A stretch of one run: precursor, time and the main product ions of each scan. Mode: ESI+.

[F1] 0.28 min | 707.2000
<pre>
85.0283: I = 3
112.8959: I = 12
130.0862: I = 12
158.9966: I = 2
185.0117: I = 3
193.9980: I = 5
194.9967: I = 3
203.0230: I = 8
324.3109: I = 2
363.0696: I = 3
364.1147: I = 11
367.1186: I = 18
383.0935: I = 89
384.1001: I = 16
412.1659: I = 3
485.3037: I = 18
486.3051: I = 4
707.2008: I = 100
</pre>

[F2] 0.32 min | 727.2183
<pre>
85.0285: I = 6
93.0547: I = 3
145.0497: I = 3
148.0604: I = 5
158.9965: I = 4
161.0122: I = 5
173.0122: I = 9
185.0125: I = 3
191.0229: I = 3
203.0227: I = 18
221.0331: I = 6
239.0439: I = 7
263.0432: I = 11
281.0541: I = 10
323.0647: I = 3
383.0869: I = 100
384.0905: I = 13
401.0970: I = 5
</pre>

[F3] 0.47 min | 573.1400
<pre>
69.0339: I = 1
84.0444: I = 2
84.0810: I = 3
86.0965: I = 2
97.0285: I = 35
99.0443: I = 2
102.0549: I = 2
112.0506: I = 30
129.0659: I = 2
129.1020: I = 5
132.1017: I = 2
136.0618: I = 100
137.0458: I = 4
153.0409: I = 2
159.1130: I = 2
226.0826: I = 2
227.0667: I = 3
348.0703: I = 7
</pre>

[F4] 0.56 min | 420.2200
<pre>
70.0654: I = 5
71.0859: I = 1
86.0965: I = 1
120.0805: I = 2
149.0232: I = 1
167.1181: I = 2
195.1128: I = 38
196.1163: I = 5
238.1186: I = 100
239.1219: I = 14
255.1450: I = 9
256.1482: I = 1
</pre>

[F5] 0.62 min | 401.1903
<pre>
70.0655: I = 3
72.0810: I = 2
84.0810: I = 2
86.0965: I = 2
100.0758: I = 1
112.0371: I = 4
129.1030: I = 2
153.0523: I = 3
182.0789: I = 72
183.0824: I = 5
224.0896: I = 4
242.1001: I = 100
243.1031: I = 11
</pre>

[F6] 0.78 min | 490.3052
<pre>
72.0811: I = 17
86.0968: I = 4
107.0493: I = 6
149.0598: I = 4
220.1335: I = 48
220.1549: I = 2
221.1363: I = 7
237.1600: I = 100
238.1631: I = 15
259.1430: I = 1
276.1306: I = 2
</pre>

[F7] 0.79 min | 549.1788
<pre>
94.0444: I = 2
134.1115: I = 2
276.1319: I = 16
295.0777: I = 14
549.1786: I = 100
</pre>

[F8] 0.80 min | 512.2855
<pre>
81.0338: I = 2
224.2520: I = 1
259.1411: I = 13
276.1316: I = 100
277.1346: I = 14
</pre>

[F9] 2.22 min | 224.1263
<pre>
79.0545: I = 6
84.0810: I = 7
93.0700: I = 11
97.0649: I = 7
119.0856: I = 8
120.0811: I = 8
121.1012: I = 6
147.0805: I = 7
149.0234: I = 14
155.9751: I = 12
161.0964: I = 12
177.9565: I = 6
178.1230: I = 7
179.1061: I = 9
189.0910: I = 8
200.9727: I = 10
207.1001: I = 6
224.1263: I = 100
</pre>

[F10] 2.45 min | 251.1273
<pre>
56.9653: I = 24
59.0496: I = 100
81.0701: I = 15
109.0649: I = 16
117.0912: I = 18
131.0857: I = 19
137.0600: I = 17
145.1015: I = 16
147.0553: I = 27
169.1011: I = 19
173.0963: I = 17
187.1119: I = 31
191.1063: I = 30
193.0866: I = 15
205.1228: I = 15
215.1074: I = 35
233.1176: I = 28
251.1251: I = 70
</pre>

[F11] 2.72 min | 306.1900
<pre>
55.0548: I = 2
83.0857: I = 4
95.0857: I = 3
108.0809: I = 2
120.0809: I = 2
124.0758: I = 3
126.0914: I = 5
138.0914: I = 8
162.0917: I = 1
166.0864: I = 10
168.1022: I = 2
180.1020: I = 100
181.1055: I = 16
182.1069: I = 1
211.1324: I = 1
245.1652: I = 5
246.1682: I = 1
289.1039: I = 1
</pre>

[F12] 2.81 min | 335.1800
<pre>
70.0655: I = 13
72.0812: I = 13
81.0702: I = 16
86.0965: I = 14
93.0701: I = 13
95.0857: I = 21
105.0701: I = 12
107.0855: I = 16
109.1013: I = 14
119.0857: I = 19
121.1010: I = 18
133.1012: I = 12
253.1960: I = 19
271.2057: I = 22
299.2005: I = 19
317.1732: I = 23
317.2113: I = 18
335.1837: I = 100
</pre>

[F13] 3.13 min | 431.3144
<pre>
81.0702: I = 91
93.0701: I = 67
95.0857: I = 100
99.0808: I = 45
107.0856: I = 63
109.1013: I = 88
119.0856: I = 46
121.1011: I = 63
123.0807: I = 46
133.1013: I = 43
159.1168: I = 48
180.1023: I = 45
251.1796: I = 65
269.1900: I = 56
272.1753: I = 42
289.2164: I = 44
315.1956: I = 42
413.3085: I = 72
</pre>

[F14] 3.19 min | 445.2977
<pre>
69.0702: I = 42
81.0702: I = 99
91.0580: I = 56
93.0700: I = 49
95.0855: I = 81
99.0805: I = 51
107.0855: I = 59
109.1013: I = 84
119.0855: I = 52
121.1011: I = 73
133.1013: I = 44
135.1167: I = 39
145.1013: I = 47
159.1173: I = 51
409.2750: I = 67
427.2840: I = 100
428.2856: I = 44
445.3010: I = 89
</pre>

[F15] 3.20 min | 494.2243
<pre>
81.0700: I = 5
86.0966: I = 5
95.0857: I = 4
99.0806: I = 3
107.0856: I = 4
109.1012: I = 6
146.0577: I = 4
147.0656: I = 9
147.1174: I = 3
184.0737: I = 4
191.0548: I = 4
202.0838: I = 100
203.0874: I = 12
313.1514: I = 4
325.1515: I = 8
355.2245: I = 8
369.1423: I = 8
494.2257: I = 68
</pre>

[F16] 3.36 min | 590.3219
<pre>
72.0811: I = 5
100.0757: I = 11
107.0491: I = 6
149.0599: I = 4
180.1019: I = 6
206.1176: I = 52
207.1211: I = 7
220.1336: I = 4
277.1907: I = 24
278.1934: I = 4
299.1748: I = 100
300.1818: I = 5
424.2594: I = 22
425.2631: I = 5
442.2716: I = 9
443.2728: I = 3
466.2354: I = 4
590.3172: I = 6
</pre>

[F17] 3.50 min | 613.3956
<pre>
83.0856: I = 1
122.0964: I = 18
123.0998: I = 1
126.0913: I = 4
164.1071: I = 11
165.1110: I = 1
180.1019: I = 7
181.1092: I = 4
182.1176: I = 100
183.1211: I = 9
247.1804: I = 19
248.1837: I = 3
289.1907: I = 5
307.2010: I = 64
308.2043: I = 11
</pre>

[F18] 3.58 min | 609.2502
<pre>
124.0757: I = 10
136.1121: I = 8
180.1019: I = 100
181.1053: I = 10
259.1803: I = 6
303.1695: I = 43
304.1725: I = 8
317.1492: I = 5
411.2204: I = 8
429.2310: I = 19
430.2350: I = 5
447.2415: I = 24
448.2451: I = 6
484.2412: I = 4
527.1979: I = 10
545.2087: I = 18
546.2128: I = 5
563.2194: I = 11
</pre>

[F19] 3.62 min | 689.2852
<pre>
126.0913: I = 1
168.1020: I = 1
180.1019: I = 74
181.1054: I = 8
299.1384: I = 100
300.1416: I = 17
305.1853: I = 10
306.1889: I = 1
379.0962: I = 2
397.1064: I = 5
398.1090: I = 2
591.3139: I = 1
</pre>

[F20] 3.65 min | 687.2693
<pre>
124.0756: I = 10
166.0864: I = 4
180.1019: I = 100
181.1054: I = 9
261.1483: I = 2
268.1179: I = 1
284.1150: I = 3
291.1695: I = 2
297.1219: I = 3
299.1378: I = 7
303.1696: I = 54
304.1729: I = 10
321.1095: I = 3
389.2308: I = 5
397.1065: I = 76
398.1100: I = 13
464.2181: I = 3
562.1866: I = 2
</pre>

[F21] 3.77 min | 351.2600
<pre>
95.0856: I = 5
109.1012: I = 4
149.0962: I = 5
171.1168: I = 6
175.1118: I = 7
189.1275: I = 5
195.1168: I = 14
213.1275: I = 5
251.1793: I = 40
252.1827: I = 12
253.1953: I = 4
269.1897: I = 100
270.1931: I = 27
279.1741: I = 4
297.1844: I = 11
298.1880: I = 4
315.1953: I = 55
316.1987: I = 16
</pre>

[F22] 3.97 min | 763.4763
<pre>
159.1170: I = 1
337.1771: I = 42
338.1804: I = 9
353.1725: I = 13
354.1345: I = 1
354.1757: I = 12
355.1882: I = 100
355.2623: I = 5
356.1918: I = 20
356.2656: I = 1
431.2784: I = 3
432.2798: I = 2
</pre>

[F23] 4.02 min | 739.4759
<pre>
133.0647: I = 2
145.0645: I = 3
159.0804: I = 7
180.1021: I = 4
185.0964: I = 3
203.1066: I = 13
204.1099: I = 2
239.1436: I = 2
267.1734: I = 6
285.1482: I = 8
285.1843: I = 4
313.1792: I = 39
314.1826: I = 8
331.1901: I = 100
332.1934: I = 19
355.2625: I = 4
373.2748: I = 2
447.3463: I = 2
</pre>

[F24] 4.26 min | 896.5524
<pre>
81.0698: I = 3
135.1169: I = 4
175.1479: I = 4
195.1382: I = 5
215.1795: I = 3
243.2104: I = 4
299.1382: I = 4
321.2574: I = 6
339.2690: I = 11
340.2718: I = 4
353.2479: I = 5
357.2790: I = 100
358.2825: I = 22
371.2578: I = 4
389.2684: I = 19
390.2713: I = 3
392.3162: I = 11
424.3056: I = 5
</pre>

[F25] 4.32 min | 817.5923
<pre>
81.0702: I = 3
95.0851: I = 2
145.1006: I = 2
159.1177: I = 4
180.1019: I = 6
209.1322: I = 4
211.1464: I = 2
213.1627: I = 3
230.9171: I = 3
245.1556: I = 4
337.2524: I = 4
355.2635: I = 100
356.2657: I = 22
373.2736: I = 49
374.2771: I = 13
640.8992: I = 3
730.6345: I = 3
</pre>

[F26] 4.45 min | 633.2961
<pre>
180.1019: I = 16
224.0594: I = 19
240.0549: I = 5
254.0701: I = 11
329.1174: I = 30
341.1237: I = 8
347.1278: I = 100
348.1312: I = 19
349.1433: I = 67
350.1472: I = 9
359.1277: I = 7
365.1381: I = 24
367.1538: I = 18
385.1436: I = 4
454.2007: I = 10
462.3213: I = 16
508.2152: I = 16
633.2970: I = 22
</pre>

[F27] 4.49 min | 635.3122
<pre>
180.1019: I = 15
224.0595: I = 17
242.0698: I = 5
254.0703: I = 4
331.1358: I = 21
343.1406: I = 10
349.1435: I = 100
350.1468: I = 15
361.1418: I = 4
367.1543: I = 29
368.1579: I = 5
372.1588: I = 3
385.1438: I = 6
456.2169: I = 10
462.3219: I = 4
510.2273: I = 15
511.2315: I = 6
635.3167: I = 7
</pre>

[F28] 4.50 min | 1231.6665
<pre>
180.1021: I = 2
224.0595: I = 10
242.0697: I = 3
254.0690: I = 2
331.1321: I = 13
343.1339: I = 2
349.1436: I = 100
350.1468: I = 12
361.1429: I = 3
367.1542: I = 28
368.1576: I = 4
372.1591: I = 3
385.1436: I = 9
386.1460: I = 2
456.2169: I = 8
510.2272: I = 11
511.2302: I = 2
635.3124: I = 5
</pre>

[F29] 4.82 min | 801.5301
<pre>
355.2631: I = 3
356.2664: I = 3
357.2699: I = 2
373.2741: I = 1
374.2802: I = 3
375.2809: I = 2
411.2510: I = 100
412.2544: I = 29
413.2660: I = 22
414.2688: I = 4
437.1941: I = 13
438.1959: I = 3
</pre>

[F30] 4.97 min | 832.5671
<pre>
57.0704: I = 2
62.0605: I = 25
71.0858: I = 2
81.0701: I = 2
83.0856: I = 2
95.0857: I = 3
109.1012: I = 2
155.0105: I = 5
216.0635: I = 3
268.2632: I = 6
299.2574: I = 100
300.2608: I = 18
379.2246: I = 5
422.2667: I = 21
423.2697: I = 4
439.3619: I = 2
440.2773: I = 31
441.2807: I = 6
</pre>

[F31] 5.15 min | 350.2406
<pre>
69.0701: I = 3
81.0700: I = 4
83.0856: I = 3
93.0698: I = 2
95.0855: I = 5
107.0856: I = 2
109.1013: I = 3
119.0856: I = 2
121.1014: I = 3
123.0441: I = 3
133.1015: I = 2
135.1167: I = 2
147.1167: I = 2
161.1325: I = 2
165.0911: I = 100
166.0944: I = 14
333.2426: I = 3
350.2373: I = 3
</pre>

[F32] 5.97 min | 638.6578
<pre>
59.0497: I = 1
282.2789: I = 1
309.3260: I = 36
310.3091: I = 100
311.3136: I = 21
327.3366: I = 27
328.3386: I = 5
396.0667: I = 1
503.8926: I = 1
593.5977: I = 18
594.6022: I = 8
</pre>

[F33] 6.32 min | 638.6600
<pre>
69.8926: I = 6
69.9488: I = 7
71.0861: I = 7
92.8765: I = 6
229.7840: I = 7
309.3253: I = 39
310.3088: I = 100
311.3121: I = 11
327.3366: I = 15
</pre>

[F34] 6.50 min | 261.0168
<pre>
66.9260: I = 6
84.0948: I = 7
95.0929: I = 9
109.0648: I = 6
170.9951: I = 12
176.0004: I = 54
194.0110: I = 100
195.0145: I = 12
229.0949: I = 9
238.0017: I = 32
244.1190: I = 30
</pre>

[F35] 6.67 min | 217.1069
<pre>
134.0712: I = 6
135.0662: I = 7
135.9267: I = 7
151.9408: I = 15
153.9375: I = 15
175.0849: I = 7
175.0982: I = 15
176.0812: I = 17
176.1188: I = 15
177.0766: I = 5
192.8541: I = 4
217.1056: I = 100
</pre>

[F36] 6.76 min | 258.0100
<pre>
62.9823: I = 2
80.9479: I = 3
87.8784: I = 2
87.9771: I = 100
90.9768: I = 18
104.0084: I = 71
105.0038: I = 6
147.0141: I = 20
155.9640: I = 3
190.0200: I = 24
212.1059: I = 4
215.7749: I = 3
217.1456: I = 3
</pre>

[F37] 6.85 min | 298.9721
<pre>
64.9780: I = 3
87.9772: I = 19
89.0598: I = 15
90.9768: I = 58
104.0085: I = 11
106.0438: I = 2
133.0860: I = 8
143.9603: I = 2
147.0143: I = 3
162.9981: I = 100
164.0016: I = 3
184.8886: I = 17
190.0194: I = 4
230.9852: I = 9
283.1746: I = 3
</pre>

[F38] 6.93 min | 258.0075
<pre>
64.9781: I = 1
80.9481: I = 1
87.9772: I = 100
90.9768: I = 15
94.9130: I = 1
104.0083: I = 71
105.0036: I = 7
120.9871: I = 2
122.9832: I = 2
147.0143: I = 15
148.0093: I = 3
155.9642: I = 2
190.0201: I = 21
196.9231: I = 2
201.8341: I = 1
</pre>

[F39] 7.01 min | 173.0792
<pre>
59.0608: I = 3
60.0448: I = 1
70.0403: I = 2
72.0446: I = 3
85.0759: I = 1
89.0708: I = 1
90.9766: I = 1
100.1120: I = 2
113.0708: I = 3
114.0547: I = 1
114.0914: I = 3
128.1436: I = 1
130.0612: I = 100
131.0658: I = 5
131.0815: I = 9
132.9869: I = 2
173.0787: I = 34
</pre>

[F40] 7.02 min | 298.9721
<pre>
62.9821: I = 1
64.9779: I = 4
87.9771: I = 15
89.0599: I = 5
90.9768: I = 40
95.0104: I = 2
104.0085: I = 8
133.0862: I = 4
135.0031: I = 3
147.0136: I = 4
162.9980: I = 100
164.0010: I = 4
184.8893: I = 15
185.8898: I = 1
190.0201: I = 8
230.9855: I = 8
282.1369: I = 1
283.1755: I = 2
</pre>

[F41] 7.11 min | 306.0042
<pre>
64.9778: I = 12
73.0648: I = 2
90.9768: I = 42
91.1173: I = 2
101.0708: I = 3
136.0894: I = 2
170.0302: I = 100
170.9641: I = 3
171.0343: I = 3
222.9762: I = 3
283.8792: I = 2
</pre>

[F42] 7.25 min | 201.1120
<pre>
59.0609: I = 1
64.9777: I = 1
90.9767: I = 100
91.9800: I = 1
119.0604: I = 1
128.1432: I = 6
159.0911: I = 1
160.0869: I = 1
161.0193: I = 1
161.0695: I = 4
161.0950: I = 2
161.1073: I = 1
184.0455: I = 1
201.1143: I = 25
</pre>

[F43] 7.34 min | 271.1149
<pre>
64.9778: I = 2
77.0735: I = 1
83.0904: I = 2
90.9770: I = 13
104.0082: I = 2
124.0872: I = 3
133.9823: I = 2
135.0029: I = 49
136.0063: I = 3
146.0694: I = 2
148.0873: I = 3
149.0713: I = 2
162.9979: I = 35
184.8891: I = 10
230.0912: I = 2
230.1401: I = 33
231.1241: I = 15
271.1150: I = 100
</pre>

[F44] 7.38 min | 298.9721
<pre>
87.9772: I = 9
89.0599: I = 4
90.9768: I = 40
104.0083: I = 5
135.0032: I = 3
162.9980: I = 100
164.0012: I = 5
184.8892: I = 15
190.0200: I = 5
230.9855: I = 8
252.8771: I = 1
283.1766: I = 1
</pre>

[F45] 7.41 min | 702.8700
<pre>
64.9778: I = 5
90.9769: I = 50
158.9645: I = 67
162.9982: I = 5
226.9516: I = 100
268.1256: I = 3
362.9283: I = 15
363.3957: I = 3
373.7300: I = 3
397.2488: I = 3
</pre>

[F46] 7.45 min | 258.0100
<pre>
62.9823: I = 2
64.9780: I = 1
80.9481: I = 11
87.9771: I = 100
90.9768: I = 15
104.0084: I = 79
105.0038: I = 9
120.9873: I = 6
122.9830: I = 2
127.9724: I = 1
147.0143: I = 16
147.1552: I = 1
148.0097: I = 2
155.9645: I = 5
165.0791: I = 1
189.0141: I = 2
190.0203: I = 24
200.1181: I = 1
</pre>

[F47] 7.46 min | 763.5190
<pre>
59.0609: I = 35
60.0449: I = 10
101.0711: I = 100
102.0745: I = 4
</pre>

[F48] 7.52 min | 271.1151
<pre>
64.9778: I = 2
87.9771: I = 1
90.9769: I = 9
92.9807: I = 1
124.0869: I = 5
133.9827: I = 3
135.0030: I = 53
136.0060: I = 1
148.0869: I = 5
149.0709: I = 2
162.9981: I = 31
184.8891: I = 8
225.1107: I = 6
230.0910: I = 4
230.1403: I = 35
231.1240: I = 12
271.1153: I = 100
</pre>

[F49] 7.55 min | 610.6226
<pre>
64.9779: I = 15
90.9767: I = 11
91.0576: I = 33
135.0032: I = 12
170.0299: I = 11
239.0953: I = 11
281.2943: I = 35
282.2784: I = 100
283.2822: I = 11
285.0085: I = 12
299.0613: I = 10
299.3056: I = 33
309.3259: I = 44
310.3094: I = 93
311.3134: I = 25
327.3369: I = 14
355.0703: I = 25
565.5704: I = 41
</pre>

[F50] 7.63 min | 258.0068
<pre>
59.0608: I = 1
62.9823: I = 1
80.9481: I = 9
87.9771: I = 100
90.9767: I = 11
104.0084: I = 88
105.0036: I = 11
120.9870: I = 5
122.9829: I = 2
124.0867: I = 2
147.0143: I = 17
148.0093: I = 5
155.9651: I = 2
190.0199: I = 25
191.0163: I = 1
201.1020: I = 1
</pre>

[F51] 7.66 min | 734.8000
<pre>
51.0752: I = 2
51.9082: I = 2
64.9776: I = 3
90.9768: I = 56
158.9641: I = 51
226.9519: I = 100
314.0251: I = 3
362.9281: I = 13
388.7372: I = 2
509.9383: I = 3
548.1010: I = 3
</pre>

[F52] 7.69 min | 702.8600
<pre>
90.9768: I = 55
158.9643: I = 59
159.9676: I = 1
226.9518: I = 100
227.9556: I = 3
294.9385: I = 4
362.9267: I = 12
430.9139: I = 3
</pre>

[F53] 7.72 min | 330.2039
<pre>
57.9354: I = 5
83.0607: I = 9
124.0871: I = 83
125.0711: I = 7
148.0871: I = 14
165.1137: I = 70
166.0977: I = 20
166.1178: I = 5
182.8881: I = 6
204.8724: I = 10
207.1243: I = 100
208.1275: I = 14
226.8777: I = 25
230.1409: I = 6
244.8892: I = 21
264.8725: I = 12
266.8731: I = 52
284.8836: I = 32
</pre>

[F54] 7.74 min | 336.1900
<pre>
124.0868: I = 6
149.0712: I = 24
169.8816: I = 5
186.8841: I = 6
204.8954: I = 9
213.1139: I = 14
230.8742: I = 34
232.8708: I = 13
254.1402: I = 9
270.8682: I = 44
271.8680: I = 6
272.8657: I = 25
288.8791: I = 38
289.8806: I = 7
290.8765: I = 21
295.1669: I = 5
319.1675: I = 5
336.1932: I = 100
</pre>

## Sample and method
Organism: Rattus norvegicus
Acquired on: Q Exactive
Material: feces
Project: ONR RatStudy
MassIVE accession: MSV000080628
